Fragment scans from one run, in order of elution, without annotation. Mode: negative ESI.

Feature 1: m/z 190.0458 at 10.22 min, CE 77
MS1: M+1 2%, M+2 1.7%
productMz = { 51.971,69.985,77.029,108.042,131.832,167.860 };
RelativeIntensity = { 3,4,26,100,4,4 };

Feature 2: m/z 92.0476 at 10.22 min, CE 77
productMz = { 64.994,65.015,92.048 };
RelativeIntensity = { 10,12,100 };

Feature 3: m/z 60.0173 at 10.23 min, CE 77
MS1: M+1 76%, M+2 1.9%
productMz = { 60.017 };
RelativeIntensity = { 100 };

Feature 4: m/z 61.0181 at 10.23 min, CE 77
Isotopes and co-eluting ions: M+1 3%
productMz = { 61.018 };
RelativeIntensity = { 100 };

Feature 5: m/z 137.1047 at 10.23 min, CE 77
productMz = { 54.919,93.046,137.105 };
RelativeIntensity = { 8,13,100 };

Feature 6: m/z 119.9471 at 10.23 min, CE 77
productMz = { 50.807,53.604,61.988,77.933,89.350 };
RelativeIntensity = { 9,9,100,9,10 };

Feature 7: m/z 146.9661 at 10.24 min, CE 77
productMz = { 45.994,61.988 };
RelativeIntensity = { 4,100 };

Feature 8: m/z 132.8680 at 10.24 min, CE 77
productMz = { 55.980,59.475,66.093,73.518,89.271,109.800,132.868 };
RelativeIntensity = { 4,3,4,4,5,4,100 };

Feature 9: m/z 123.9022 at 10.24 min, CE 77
productMz = { 44.083,67.435,74.999,93.720,96.028,123.902 };
RelativeIntensity = { 11,10,9,11,10,100 };

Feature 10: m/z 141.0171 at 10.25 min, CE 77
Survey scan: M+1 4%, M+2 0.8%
productMz = { 59.014 };
RelativeIntensity = { 100 };

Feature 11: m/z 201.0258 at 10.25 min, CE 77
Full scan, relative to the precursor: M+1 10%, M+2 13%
productMz = { 59.014,157.036,201.026 };
RelativeIntensity = { 100,3,4 };

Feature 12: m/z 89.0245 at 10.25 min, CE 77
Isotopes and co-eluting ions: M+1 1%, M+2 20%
productMz = { 43.019,89.024 };
RelativeIntensity = { 45,100 };

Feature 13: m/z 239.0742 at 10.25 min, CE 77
productMz = { 77.029,81.974,108.043,161.032 };
RelativeIntensity = { 37,12,100,13 };

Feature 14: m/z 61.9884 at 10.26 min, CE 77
productMz = { 45.994,61.988 };
RelativeIntensity = { 6,100 };

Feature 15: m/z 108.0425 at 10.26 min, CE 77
productMz = { 77.029,108.043 };
RelativeIntensity = { 100,49 };

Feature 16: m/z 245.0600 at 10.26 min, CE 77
productMz = { 61.988,65.022,139.259,160.083,163.502 };
RelativeIntensity = { 59,9,10,100,9 };

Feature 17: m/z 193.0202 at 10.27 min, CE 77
productMz = { 61.988,108.043 };
RelativeIntensity = { 100,13 };

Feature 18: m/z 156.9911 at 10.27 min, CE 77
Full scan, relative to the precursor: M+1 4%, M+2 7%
productMz = { 47.487,51.425,59.014,59.526,64.130,67.477,77.755,96.375,123.355 };
RelativeIntensity = { 4,5,100,5,5,4,5,5,5 };

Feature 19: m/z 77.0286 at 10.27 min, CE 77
productMz = { 40.913,58.025,65.288,77.029 };
RelativeIntensity = { 7,9,7,100 };

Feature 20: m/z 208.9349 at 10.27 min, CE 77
productMz = { 48.012,104.595,115.296,122.631,123.153,126.463,151.925 };
RelativeIntensity = { 90,93,87,92,93,82,100 };

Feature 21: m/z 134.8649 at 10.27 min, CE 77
productMz = { 44.271,62.696,65.113,90.324,99.411,134.866 };
RelativeIntensity = { 5,4,5,4,5,100 };

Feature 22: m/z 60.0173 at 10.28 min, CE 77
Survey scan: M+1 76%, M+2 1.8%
productMz = { 60.017 };
RelativeIntensity = { 100 };

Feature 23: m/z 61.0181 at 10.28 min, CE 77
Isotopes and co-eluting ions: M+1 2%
productMz = { 61.018 };
RelativeIntensity = { 100 };

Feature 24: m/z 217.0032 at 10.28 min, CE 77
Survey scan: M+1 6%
productMz = { 59.014,174.993,217.003 };
RelativeIntensity = { 100,34,12 };

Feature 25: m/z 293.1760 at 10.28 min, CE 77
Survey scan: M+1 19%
productMz = { 122.847,220.148,221.155,236.105 };
RelativeIntensity = { 9,69,100,56 };

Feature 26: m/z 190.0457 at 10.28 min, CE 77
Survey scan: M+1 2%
productMz = { 63.150,77.029,91.020,108.042 };
RelativeIntensity = { 9,32,9,100 };

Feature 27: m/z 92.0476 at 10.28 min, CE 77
productMz = { 59.928,65.015,92.048 };
RelativeIntensity = { 10,22,100 };

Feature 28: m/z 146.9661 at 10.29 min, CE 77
productMz = { 45.994,61.988 };
RelativeIntensity = { 3,100 };

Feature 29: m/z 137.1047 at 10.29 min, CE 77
productMz = { 56.021,81.883,137.105 };
RelativeIntensity = { 6,6,100 };

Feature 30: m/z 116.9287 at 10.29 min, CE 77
productMz = { 59.014,73.030,99.926,116.929 };
RelativeIntensity = { 8,15,39,100 };

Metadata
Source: Escherichia coli
MS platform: Thermo Orbitrap Exploris 240
Preparation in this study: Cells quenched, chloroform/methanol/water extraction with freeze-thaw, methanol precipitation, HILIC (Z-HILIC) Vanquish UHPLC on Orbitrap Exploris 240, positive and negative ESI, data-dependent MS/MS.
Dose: 4x MIC
Time: 0 h
Material: bacterial cell pellet
Strain: clinical isolate
Study: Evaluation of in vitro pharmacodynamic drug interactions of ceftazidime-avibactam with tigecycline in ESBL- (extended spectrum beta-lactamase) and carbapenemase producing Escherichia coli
